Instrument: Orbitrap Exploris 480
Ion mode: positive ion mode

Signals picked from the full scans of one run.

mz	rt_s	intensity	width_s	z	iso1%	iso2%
311.197	4	9.6e3	9	-	-	-
323.243	6	1.2e4	6	-	-	-
345.096	6	1.1e4	8	-	-	-
303.270	7	1.0e4	6	-	-	-
306.920	7	8.3e3	3	-	-	-
313.180	8	1.4e4	5	-	-	-
340.188	8	1.3e4	3	-	-	-
326.277	8	1.1e4	9	-	-	-
301.162	9	1.3e4	7	-	-	-
301.119	9	1.1e4	4	-	-	-
329.160	9	9.0e3	8	-	-	-
331.262	10	2.8e4	5	-	-	-
332.260	10	1.5e4	8	-	-	-
333.153	10	1.1e4	6	-	-	-
345.230	10	1.1e4	6	-	-	-
325.161	10	9.6e3	8	-	-	-
329.282	10	7.7e3	6	-	-	-
321.227	10	6.6e3	6	-	-	-
336.968	11	1.3e4	8	-	-	-
307.249	11	1.1e4	4	-	-	-
305.234	11	1.0e4	5	-	-	-
341.333	11	3.8e4	4	-	-	-
304.323	11	2.9e4	5	-	-	-
323.258	11	1.4e4	6	-	-	-
318.181	11	9.1e3	9	-	-	-
374.327	14	3.6e4	9	-	-	-
377.145	14	3.5e4	9	-	-	-
379.298	14	2.9e4	9	-	-	-
350.342	14	2.3e4	9	-	-	-
370.403	14	2.1e4	8	-	-	-
394.324	14	2.1e4	4	-	-	-
391.359	15	3.3e4	9	-	-	-
374.243	15	2.8e4	9	-	-	-
367.297	15	2.7e4	6	-	-	-
372.191	15	2.7e4	9	-	-	-
350.318	15	2.2e4	9	-	-	-
373.311	16	3.8e4	9	-	-	-
385.147	16	3.6e4	9	-	-	-
371.295	16	2.9e4	9	-	-	-
375.307	16	2.8e4	4	-	-	-
368.280	16	2.5e4	7	-	-	-
382.369	16	2.5e4	9	-	-	-
387.135	16	2.4e4	9	-	-	-
352.233	16	2.2e4	8	-	-	-
359.846	16	2.0e4	9	-	-	-
364.223	16	3.4e4	9	-	-	-
353.229	16	3.1e4	9	-	-	-
357.327	16	2.8e4	9	-	-	-
385.364	16	2.1e4	9	-	-	-
387.238	16	1.9e4	4	-	-	-
358.142	16	1.7e4	6	-	-	-
393.252	17	2.8e4	9	-	-	-
394.353	17	2.7e4	9	-	-	-
385.242	17	2.2e4	9	-	-	-
393.348	17	1.9e4	7	-	-	-
353.195	17	1.9e4	6	-	-	-
377.231	18	3.5e4	5	-	-	-
378.298	18	3.0e4	8	-	-	-
381.337	18	2.6e4	9	-	-	-
361.272	18	2.3e4	4	-	-	-
362.221	18	2.0e4	6	-	-	-
386.378	19	3.9e4	9	-	-	-
373.349	19	2.7e4	9	-	-	-
397.347	19	1.9e4	6	-	-	-
354.373	19	3.0e4	9	-	-	-
395.098	19	2.8e4	9	-	-	-
355.320	19	2.7e4	9	-	-	-
355.140	19	2.5e4	7	-	-	-
353.130	19	2.3e4	9	-	-	-
351.290	19	2.2e4	9	-	-	-
399.309	19	2.1e4	9	-	-	-
356.277	19	1.9e4	4	-	-	-
376.373	20	3.2e4	8	-	-	-
359.208	21	3.2e4	9	-	-	-
378.941	21	3.1e4	9	-	-	-
364.834	21	2.9e4	9	-	-	-
378.151	21	2.8e4	8	-	-	-
395.331	21	1.8e4	9	-	-	-
361.236	21	3.5e4	9	-	-	-
379.149	21	2.7e4	9	-	-	-
380.285	21	2.7e4	8	-	-	-
400.360	24	2.0e4	9	-	-	-
424.451	24	1.0e4	5	-	-	-
431.324	25	2.5e4	9	-	-	-
406.272	25	2.2e4	9	-	-	-
435.346	25	1.7e4	9	-	-	-
416.037	25	1.1e4	9	-	-	-
405.354	25	1.1e4	4	-	-	-
406.881	25	7.9e3	5	-	-	-
401.305	26	2.2e4	9	-	-	-
435.313	26	1.7e4	5	-	-	-
432.383	26	1.6e4	9	-	-	-
407.225	26	1.2e4	9	-	-	-
437.434	26	1.0e4	9	-	-	-
431.871	26	8.4e3	4	-	-	-
401.375	26	3.1e4	9	-	-	-
418.163	26	2.7e4	9	-	-	-
404.277	26	2.6e4	9	-	-	-
410.220	26	2.3e4	9	-	-	-
427.285	26	2.3e4	9	-	-	-
